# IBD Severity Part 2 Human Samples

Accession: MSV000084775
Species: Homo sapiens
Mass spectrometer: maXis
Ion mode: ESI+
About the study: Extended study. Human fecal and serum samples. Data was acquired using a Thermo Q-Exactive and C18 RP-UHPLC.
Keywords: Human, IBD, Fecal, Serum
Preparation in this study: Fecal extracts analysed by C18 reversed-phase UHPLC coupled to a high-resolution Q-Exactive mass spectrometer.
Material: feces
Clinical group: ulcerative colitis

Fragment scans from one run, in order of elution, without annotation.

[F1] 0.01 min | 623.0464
mz <- c(289.9431, 331.9539, 351.9611, 393.9713, 413.9791, 415.9745, 455.9893, 457.9837, 475.9923, 477.9902, 478.9887, 540.0071, 541.0101, 558.0182)
intensity <- c(47, 75, 80, 158, 116, 126, 133, 50, 168, 343, 48, 999, 122, 298)

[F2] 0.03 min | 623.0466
mz <- c(289.9456, 291.9395, 331.9536, 351.9599, 393.9697, 413.9785, 415.9735, 455.9883, 457.9854, 475.9944, 477.9911, 478.9875, 540.0066, 541.0092, 558.0170, 559.0258)
intensity <- c(44, 47, 64, 63, 148, 104, 111, 164, 59, 190, 370, 42, 999, 126, 339, 44)

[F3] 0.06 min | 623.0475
mz <- c(269.9386, 289.9429, 331.9542, 351.9617, 353.9547, 393.9715, 413.9752, 415.9743, 455.9885, 457.9829, 475.9944, 477.9892, 540.0066, 541.0080, 558.0161)
intensity <- c(43, 53, 73, 65, 50, 173, 111, 132, 155, 43, 179, 398, 999, 125, 259)

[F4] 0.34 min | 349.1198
mz <- c(136.0408, 154.0500, 187.0594)
intensity <- c(210, 289, 999)

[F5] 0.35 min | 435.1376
mz <- c(201.0486, 228.0584, 237.0637, 263.0606, 273.0739, 294.0783, 323.0827, 354.0989, 355.1021)
intensity <- c(150, 999, 357, 195, 453, 203, 164, 919, 235)

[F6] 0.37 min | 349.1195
mz <- c(136.0403, 154.0505, 187.0584, 188.0609, 347.0962)
intensity <- c(54, 39, 999, 83, 53)

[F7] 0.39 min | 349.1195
mz <- c(187.0578)
intensity <- c(999)

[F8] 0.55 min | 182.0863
mz <- c(65.0392, 72.9381, 77.0396, 91.0548, 92.0594, 95.0504, 97.9688, 100.9333, 105.0465, 107.0498, 117.0589, 118.0639, 119.0496, 123.0448, 136.0749)
intensity <- c(85, 43, 157, 999, 71, 281, 49, 30, 75, 372, 30, 37, 218, 93, 102)

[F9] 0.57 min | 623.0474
mz <- c(289.9436, 331.9546, 351.9621, 393.9733, 413.9780, 415.9745, 455.9871, 457.9843, 475.9923, 477.9893, 540.0073, 541.0101, 558.0182, 559.0200)
intensity <- c(47, 66, 56, 154, 134, 132, 132, 57, 205, 327, 999, 129, 336, 51)

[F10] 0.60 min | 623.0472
mz <- c(331.9556, 351.9612, 353.9567, 393.9720, 413.9777, 415.9734, 455.9887, 457.9815, 475.9948, 477.9893, 478.9847, 540.0067, 541.0095, 558.0174, 559.0176)
intensity <- c(99, 69, 56, 158, 119, 151, 193, 54, 205, 379, 51, 999, 110, 309, 59)

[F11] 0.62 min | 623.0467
mz <- c(331.9554, 351.9618, 393.9726, 395.9700, 413.9754, 415.9718, 455.9867, 457.9843, 475.9938, 477.9898, 540.0065, 541.0071, 558.0169)
intensity <- c(78, 65, 216, 49, 106, 128, 172, 49, 195, 359, 999, 128, 335)

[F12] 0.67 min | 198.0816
mz <- c(77.0386, 78.0342, 79.0418, 79.0533, 80.0501, 95.0485, 105.0350, 106.0659, 107.0372, 107.0677, 108.0450, 116.0500, 134.0241, 134.0607, 135.0319, 136.0374, 153.0425, 162.0553, 180.0670)
intensity <- c(114, 53, 346, 215, 185, 50, 133, 517, 316, 46, 127, 41, 49, 593, 999, 103, 167, 86, 90)

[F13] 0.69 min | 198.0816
mz <- c(77.0396, 78.0354, 79.0430, 80.0503, 95.0488, 105.0345, 106.0296, 106.0659, 107.0382, 107.0665, 108.0448, 109.0529, 134.0240, 134.0606, 135.0325, 135.0646, 136.0379, 153.0420, 158.9689, 162.0562, 180.0656)
intensity <- c(189, 100, 430, 270, 75, 197, 47, 742, 374, 72, 117, 63, 52, 554, 999, 47, 103, 246, 47, 146, 81)

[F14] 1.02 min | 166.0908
mz <- c(65.0399, 77.0391, 78.0448, 79.0552, 81.0371, 84.9601, 91.0551, 92.0607, 93.0697, 95.0496, 96.0526, 102.0477, 103.0550, 104.0577, 105.0453, 106.0485, 118.0646, 119.0734, 120.0817, 121.0844)
intensity <- c(18, 223, 12, 86, 12, 96, 284, 17, 52, 62, 11, 36, 999, 61, 101, 18, 36, 30, 311, 29)

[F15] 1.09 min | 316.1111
mz <- c(69.0360, 80.0527, 81.0380, 84.9607, 85.0299, 97.0287, 108.0448, 110.0615, 116.0494, 121.0286, 122.0346, 127.0380, 134.0579, 135.0304, 135.9149, 136.0399, 137.0419, 154.0501, 176.9386, 178.0492, 196.0602, 202.0516)
intensity <- c(41, 38, 37, 75, 120, 114, 243, 31, 33, 56, 28, 37, 31, 42, 27, 999, 99, 291, 39, 73, 33, 35)

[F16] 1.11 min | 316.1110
mz <- c(69.0334, 80.0503, 81.0337, 85.0288, 92.0503, 95.0378, 97.0287, 99.0440, 108.0450, 109.0287, 109.0480, 110.0601, 121.0303, 136.0398, 137.0440, 148.0395, 154.0505, 155.0532, 160.0396, 178.0523, 190.0520, 196.0591)
intensity <- c(38, 41, 48, 89, 33, 22, 74, 25, 255, 35, 22, 28, 19, 999, 37, 33, 320, 36, 23, 48, 38, 28)

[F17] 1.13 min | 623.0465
mz <- c(291.9383, 331.9538, 351.9594, 393.9700, 395.9685, 413.9781, 415.9723, 455.9880, 457.9819, 475.9940, 477.9905, 478.9899, 540.0056, 541.0104, 558.0178)
intensity <- c(40, 99, 66, 158, 48, 113, 113, 165, 48, 150, 374, 44, 999, 92, 302)

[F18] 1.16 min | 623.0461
mz <- c(289.9436, 331.9543, 351.9610, 393.9711, 395.9677, 413.9770, 415.9733, 455.9884, 457.9843, 475.9945, 477.9898, 540.0065, 541.0097, 558.0152, 559.0182)
intensity <- c(43, 84, 56, 179, 66, 96, 125, 159, 52, 182, 332, 999, 106, 319, 44)

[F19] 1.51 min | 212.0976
mz <- c(65.0398, 77.0385, 80.0493, 84.9605, 91.0552, 92.0261, 92.0490, 103.0553, 105.0583, 106.0310, 108.0445, 110.0597, 117.0583, 118.0621, 120.0445, 120.0818, 132.0822, 133.0532, 135.0316, 148.0760, 149.0794, 176.0715)
intensity <- c(127, 186, 101, 291, 102, 121, 146, 165, 244, 170, 88, 91, 152, 98, 353, 999, 104, 234, 94, 927, 111, 372)

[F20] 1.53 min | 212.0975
mz <- c(80.0490, 84.9609, 91.0549, 92.0265, 92.0502, 103.0543, 104.0500, 105.0583, 106.0321, 107.0372, 108.0441, 110.0603, 120.0457, 120.0813, 121.0855, 130.0664, 133.0529, 135.0311, 148.0765, 176.0717, 177.0751, 194.0852)
intensity <- c(126, 251, 202, 83, 88, 161, 93, 218, 119, 72, 103, 85, 139, 999, 80, 125, 213, 149, 728, 497, 76, 84)

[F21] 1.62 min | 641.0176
mz <- c(345.1056, 516.8199, 537.1157, 602.0203)
intensity <- c(434, 413, 478, 999)

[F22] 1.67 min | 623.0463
mz <- c(289.9435, 331.9546, 351.9600, 353.9542, 393.9713, 413.9742, 415.9753, 455.9880, 475.9941, 477.9893, 478.9901, 540.0073, 541.0099, 558.0184, 559.0178)
intensity <- c(56, 79, 69, 57, 196, 106, 121, 154, 208, 427, 55, 999, 104, 315, 56)

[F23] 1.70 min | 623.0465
mz <- c(291.9390, 331.9533, 351.9607, 393.9713, 413.9768, 415.9722, 455.9870, 475.9938, 477.9898, 478.9843, 540.0065, 541.0088, 558.0161, 559.0225)
intensity <- c(51, 87, 76, 181, 151, 176, 200, 230, 442, 47, 999, 128, 349, 51)

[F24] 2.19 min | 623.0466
mz <- c(289.9443, 331.9532, 351.9593, 353.9557, 393.9711, 413.9783, 415.9753, 455.9868, 457.9815, 475.9954, 477.9902, 478.9920, 540.0052, 541.0073, 558.0157, 559.0203)
intensity <- c(66, 83, 45, 43, 156, 128, 98, 152, 57, 174, 381, 46, 999, 119, 291, 58)

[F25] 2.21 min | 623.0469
mz <- c(269.9383, 331.9554, 351.9622, 393.9715, 413.9760, 415.9748, 455.9890, 457.9847, 475.9947, 477.9882, 478.9840, 540.0067, 541.0110, 558.0183, 559.0184)
intensity <- c(46, 74, 58, 171, 88, 113, 176, 54, 172, 362, 49, 999, 120, 324, 49)

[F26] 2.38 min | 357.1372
mz <- c(96.0466, 98.0612, 126.0555, 138.0556, 139.0590, 144.0661, 168.0636, 186.0758, 202.0468, 204.0863, 243.0780)
intensity <- c(75, 47, 189, 999, 63, 337, 90, 51, 68, 88, 183)

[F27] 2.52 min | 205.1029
mz <- c(84.9580, 90.0448, 91.0555, 92.0594, 103.0539, 115.0551, 116.0576, 117.0588, 118.0655, 119.0684, 122.0628, 130.0651, 132.0806, 133.0848, 142.0662, 143.0728, 144.0806, 145.0854, 146.0609, 147.0637, 159.0930, 170.0588)
intensity <- c(124, 57, 312, 40, 42, 529, 74, 345, 999, 133, 43, 130, 223, 47, 222, 672, 88, 41, 270, 43, 50, 61)

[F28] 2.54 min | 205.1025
mz <- c(84.9608, 91.0543, 115.0555, 116.0574, 117.0589, 118.0656, 119.0691, 130.0662, 131.0695, 132.0809, 142.0660, 143.0733, 144.0829, 146.0614, 147.0630, 170.0617)
intensity <- c(50, 165, 387, 81, 366, 999, 53, 194, 41, 184, 217, 519, 132, 173, 50, 81)

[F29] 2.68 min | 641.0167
mz <- c(602.0241, 622.0361, 638.2289, 639.2010)
intensity <- c(999, 243, 259, 415)

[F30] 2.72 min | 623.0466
mz <- c(331.9558, 351.9591, 393.9720, 413.9787, 415.9732, 455.9907, 475.9972, 477.9894, 540.0060, 541.0057, 558.0172)
intensity <- c(80, 67, 162, 159, 120, 172, 194, 353, 999, 107, 347)

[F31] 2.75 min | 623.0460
mz <- c(331.9551, 351.9608, 393.9698, 413.9745, 415.9720, 455.9883, 457.9862, 475.9949, 477.9902, 540.0059, 541.0091, 558.0162)
intensity <- c(94, 73, 157, 83, 131, 219, 51, 183, 431, 999, 136, 352)

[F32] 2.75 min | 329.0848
mz <- c(140.0496, 168.0461, 180.0448, 181.0760, 193.0731, 196.0413, 209.0714, 221.0706, 224.0360, 237.0651, 249.0677, 250.0690, 265.0610, 266.0638, 267.0748, 283.0705, 293.0555, 294.0596, 295.0633, 311.0664, 312.0682, 313.0710)
intensity <- c(17, 16, 20, 16, 21, 22, 40, 48, 32, 48, 287, 51, 295, 50, 41, 20, 999, 131, 21, 358, 61, 28)

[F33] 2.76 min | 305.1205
mz <- c(81.0589, 84.0811, 98.9803, 106.0688, 120.0817, 123.0687, 124.0766, 125.0799, 134.0605, 135.0656, 152.0712, 153.0752, 158.9264, 173.0555, 194.0077, 211.0922)
intensity <- c(25, 30, 23, 54, 26, 21, 121, 35, 999, 96, 465, 23, 24, 26, 19, 20)

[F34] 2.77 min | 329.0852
mz <- c(168.0708, 172.0420, 180.0472, 192.0708, 193.0729, 196.0409, 196.0663, 209.0730, 221.0726, 224.0351, 237.0636, 249.0674, 250.0706, 265.0623, 266.0648, 267.0766, 283.0708, 293.0561, 294.0594, 295.0641, 311.0660, 312.0709)
intensity <- c(19, 21, 37, 52, 55, 76, 33, 160, 75, 112, 96, 443, 84, 520, 112, 46, 46, 999, 233, 24, 246, 44)

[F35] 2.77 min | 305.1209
mz <- c(79.0538, 84.9648, 94.0659, 96.0830, 106.0658, 118.9981, 122.0626, 124.0766, 125.0798, 134.0605, 135.0658, 150.0550, 152.0711, 153.0776, 157.9955, 178.0113, 194.0103, 212.0241, 213.0731, 241.0986, 269.0904, 275.1206)
intensity <- c(14, 13, 18, 31, 41, 13, 18, 118, 17, 999, 64, 15, 624, 52, 13, 12, 13, 32, 12, 15, 18, 13)

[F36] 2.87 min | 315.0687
mz <- c(72.0822, 110.9748, 116.0707, 141.1065, 167.0621, 179.0632, 186.0590, 195.0560, 196.0402, 207.0571, 216.1192, 223.0487, 235.0517, 251.0441, 252.0480, 256.0984, 279.0399, 280.0453, 297.0482, 298.0538, 313.1818)
intensity <- c(41, 43, 76, 67, 57, 112, 47, 124, 50, 151, 48, 180, 443, 194, 81, 39, 999, 141, 347, 51, 64)

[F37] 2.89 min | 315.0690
mz <- c(70.0664, 72.0820, 116.0716, 167.0626, 179.0606, 191.0632, 195.0562, 196.0408, 196.0629, 207.0473, 212.0321, 223.0499, 225.0916, 235.0501, 236.0533, 249.0909, 251.0455, 252.0458, 253.0622, 279.0402, 280.0432, 297.0498)
intensity <- c(76, 105, 40, 61, 160, 50, 167, 69, 53, 44, 42, 232, 46, 452, 77, 43, 305, 66, 53, 999, 262, 308)

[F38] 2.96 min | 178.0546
mz <- c(68.0130, 77.0383, 80.0500, 81.0354, 81.0533, 91.0537, 94.0671, 95.0386, 95.0521, 104.0484, 108.0446, 109.0276, 122.0615, 130.9792, 136.0393, 137.0424, 148.9929, 150.0588, 162.0208, 178.0507)
intensity <- c(19, 14, 999, 50, 44, 18, 17, 14, 19, 16, 263, 16, 44, 18, 31, 18, 15, 37, 37, 212)

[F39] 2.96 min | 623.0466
mz <- c(196.0616, 226.0400, 234.0100, 252.0195, 270.0291, 332.0366, 341.0812, 359.0889, 367.0626, 385.0713, 386.0773, 393.9700, 403.0819, 415.9767, 429.0611, 447.0727, 448.0755, 455.9874, 475.9942, 477.9894, 540.0076, 558.0170)
intensity <- c(184, 125, 169, 194, 336, 122, 152, 153, 196, 999, 190, 163, 569, 114, 480, 634, 119, 152, 185, 338, 836, 262)

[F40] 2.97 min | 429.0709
mz <- c(152.0708, 178.0516, 190.0181, 196.0626, 208.0291, 226.0396, 230.0343, 231.0471, 234.0094, 239.0292, 244.0503, 252.0171, 270.0305, 288.0394, 341.0815, 342.0862, 359.0937, 367.0621, 385.0722, 386.0741, 387.0764, 403.0815)
intensity <- c(64, 223, 241, 257, 504, 379, 80, 63, 284, 96, 79, 432, 455, 132, 196, 82, 182, 288, 999, 111, 65, 338)

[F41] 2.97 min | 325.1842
mz <- c(82.0654, 83.0499, 101.0594, 107.0608, 108.0468, 110.0721, 127.0419, 137.0704, 145.0736, 147.0920, 161.1076, 189.1022, 190.0159, 190.1081, 196.0620, 207.1134, 208.0306, 208.1169, 225.1213, 226.0406, 230.0371, 280.1646)
intensity <- c(130, 61, 107, 138, 75, 42, 23, 20, 29, 22, 49, 196, 49, 20, 21, 999, 60, 220, 55, 56, 20, 43)

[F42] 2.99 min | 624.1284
mz <- c(196.0605, 226.0391, 252.0190, 270.0308, 332.0353, 341.0809, 359.0912, 367.0613, 385.0711, 386.0763, 393.9722, 403.0816, 429.0615, 430.0642, 447.0713, 448.0769, 455.9871, 475.9939, 477.9902, 540.0063, 558.0179, 622.0289)
intensity <- c(19, 18, 17, 35, 16, 17, 18, 16, 124, 19, 15, 74, 63, 16, 78, 18, 19, 17, 34, 96, 26, 999)

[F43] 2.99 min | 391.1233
mz <- c(108.0449, 110.0608, 136.0399, 137.0433, 152.0711, 154.0507, 178.0507, 179.0539, 196.0613, 197.0645)
intensity <- c(58, 25, 497, 41, 44, 12, 999, 98, 652, 72)

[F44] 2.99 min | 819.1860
mz <- c(270.0280, 341.0827, 367.0652, 385.0710, 386.0748, 403.0823, 404.0864, 429.0617, 430.0649, 431.0649, 447.0715, 448.0750, 449.0753, 450.0748, 451.0638, 465.0822, 624.1119)
intensity <- c(19, 10, 10, 182, 22, 126, 24, 530, 97, 19, 999, 215, 42, 11, 14, 21, 29)

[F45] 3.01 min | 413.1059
mz <- c(108.0448, 136.0391, 137.0433, 178.0509, 179.0533, 190.0193, 196.0611, 197.0638, 208.0291, 209.0351, 218.0430, 219.0456, 220.0486, 226.0405, 234.0068, 244.0435, 252.0191, 270.0312, 367.0572, 385.0743, 386.0718)
intensity <- c(28, 93, 17, 149, 23, 64, 77, 22, 48, 19, 999, 108, 14, 68, 13, 12, 12, 22, 15, 10, 14)

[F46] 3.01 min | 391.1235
mz <- c(108.0451, 110.0610, 136.0399, 137.0428, 152.0710, 154.0506, 178.0506, 179.0540, 196.0612, 197.0643)
intensity <- c(53, 23, 493, 34, 47, 13, 999, 98, 699, 67)

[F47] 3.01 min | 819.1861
mz <- c(270.0316, 359.0939, 385.0715, 386.0747, 387.0778, 403.0833, 404.0836, 421.0921, 429.0616, 430.0645, 431.0635, 447.0718, 448.0754, 449.0743, 465.0817, 624.1175, 625.1149)
intensity <- c(12, 12, 134, 32, 13, 116, 25, 13, 507, 107, 25, 999, 195, 33, 33, 26, 12)

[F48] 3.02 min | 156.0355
mz <- c(56.9655, 72.9386, 80.0507, 81.0349, 106.0304, 108.0452, 119.0720, 120.0446, 122.0588, 130.9816, 136.0408, 149.0434, 150.0556)
intensity <- c(231, 73, 534, 105, 88, 999, 67, 71, 178, 96, 206, 99, 384)

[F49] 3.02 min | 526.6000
mz <- c(178.0510, 179.0520, 196.0609, 197.0623, 240.0265, 252.0158, 253.0228, 261.0253, 310.0400, 332.0361, 332.1253, 333.0390, 383.0313, 429.0816, 445.0418, 447.0741, 467.0062, 471.0115, 485.0161, 486.0173)
intensity <- c(402, 142, 999, 114, 170, 210, 138, 340, 126, 727, 138, 134, 124, 118, 114, 186, 122, 118, 753, 222)

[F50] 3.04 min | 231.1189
mz <- c(84.9602, 103.0542, 115.0552, 116.0614, 117.0560, 118.0675, 128.0613, 130.0662, 131.0711, 143.0736, 144.0792, 145.0756, 146.0606, 154.0654, 156.0822, 157.0878, 158.0970, 167.0736, 168.0821, 169.0842, 172.0776, 172.1100)
intensity <- c(58, 64, 114, 50, 116, 129, 55, 433, 66, 999, 208, 64, 61, 118, 177, 172, 782, 90, 241, 57, 53, 54)

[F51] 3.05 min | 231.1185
mz <- c(84.9596, 91.0556, 105.0338, 115.0552, 116.0622, 117.0591, 118.0652, 129.0692, 130.0666, 131.0725, 143.0734, 144.0785, 146.0572, 154.0653, 155.0729, 156.0795, 157.0890, 158.0976, 167.0728, 168.0813, 169.0878, 170.0955)
intensity <- c(56, 59, 31, 35, 72, 94, 84, 110, 248, 53, 999, 203, 39, 167, 57, 234, 182, 495, 212, 248, 62, 39)

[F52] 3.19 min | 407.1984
mz <- c(178.0542, 224.0174, 255.8449, 295.1385, 301.0993, 349.1836, 350.1868, 391.1234, 392.1223)
intensity <- c(59, 51, 53, 50, 103, 999, 190, 210, 53)

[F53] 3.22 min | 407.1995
mz <- c(136.0834, 164.0785, 181.0530, 187.0471, 191.0849, 205.1013, 211.1116, 229.0227, 266.1789, 301.0994, 302.0977, 349.1834, 350.1871, 375.9139, 389.2032, 391.1181)
intensity <- c(89, 82, 138, 90, 97, 94, 87, 87, 92, 169, 103, 999, 200, 87, 104, 233)

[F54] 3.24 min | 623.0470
mz <- c(289.9439, 331.9563, 351.9622, 393.9727, 413.9768, 415.9718, 455.9864, 457.9834, 475.9933, 477.9903, 478.9889, 540.0066, 541.0089, 558.0183, 559.0250)
intensity <- c(36, 58, 74, 179, 93, 99, 163, 45, 162, 282, 50, 999, 106, 263, 35)

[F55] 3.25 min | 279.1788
mz <- c(80.0507, 91.0536, 92.0494, 95.0569, 96.0687, 98.9793, 103.0548, 107.0517, 108.0445, 109.0451, 120.0825, 122.0711, 124.0876, 131.1288, 156.0099, 158.0575, 186.0307, 204.0458, 205.0498, 208.0303, 209.0209, 213.1148)
intensity <- c(52, 54, 405, 82, 51, 50, 242, 146, 355, 84, 376, 97, 999, 57, 150, 77, 127, 305, 52, 91, 51, 72)

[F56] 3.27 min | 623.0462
mz <- c(331.9556, 351.9610, 393.9728, 413.9799, 415.9721, 455.9850, 475.9942, 477.9899, 540.0057, 541.0115, 558.0161)
intensity <- c(86, 51, 196, 104, 99, 172, 185, 414, 999, 116, 359)

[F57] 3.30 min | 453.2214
mz <- c(120.0818, 235.0977, 248.0240, 393.2092, 394.2133, 395.2164, 451.2153, 453.2244)
intensity <- c(21, 15, 24, 248, 49, 37, 999, 41)

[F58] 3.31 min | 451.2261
mz <- c(86.0995, 236.0279, 256.0401, 259.7273, 266.0362, 298.9571, 393.2099, 394.2174, 395.2210)
intensity <- c(47, 102, 43, 40, 34, 36, 999, 294, 68)

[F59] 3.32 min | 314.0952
mz <- c(92.0498, 120.0456, 121.0857, 135.0305, 148.0399, 149.0421, 156.0414, 166.0501, 167.0534, 184.0101, 186.0241, 202.0174, 214.9274, 220.0305, 221.0416, 230.0199, 238.0380, 240.0542, 248.0226, 260.9349, 266.0319)
intensity <- c(118, 304, 67, 72, 999, 77, 45, 294, 49, 93, 61, 75, 62, 90, 53, 77, 101, 74, 75, 51, 210)

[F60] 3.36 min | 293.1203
mz <- c(84.9597, 108.0465, 118.0713, 120.0813, 130.0651, 149.0872, 153.9162, 155.0471, 160.9299, 162.0560, 170.0588, 186.0916, 189.0422, 202.0856, 212.0768, 214.0879, 231.0905, 258.0749, 259.0803, 275.1033, 276.0889, 286.0675)
intensity <- c(112, 62, 57, 80, 58, 61, 49, 49, 71, 64, 70, 97, 67, 54, 59, 208, 130, 999, 185, 306, 145, 52)
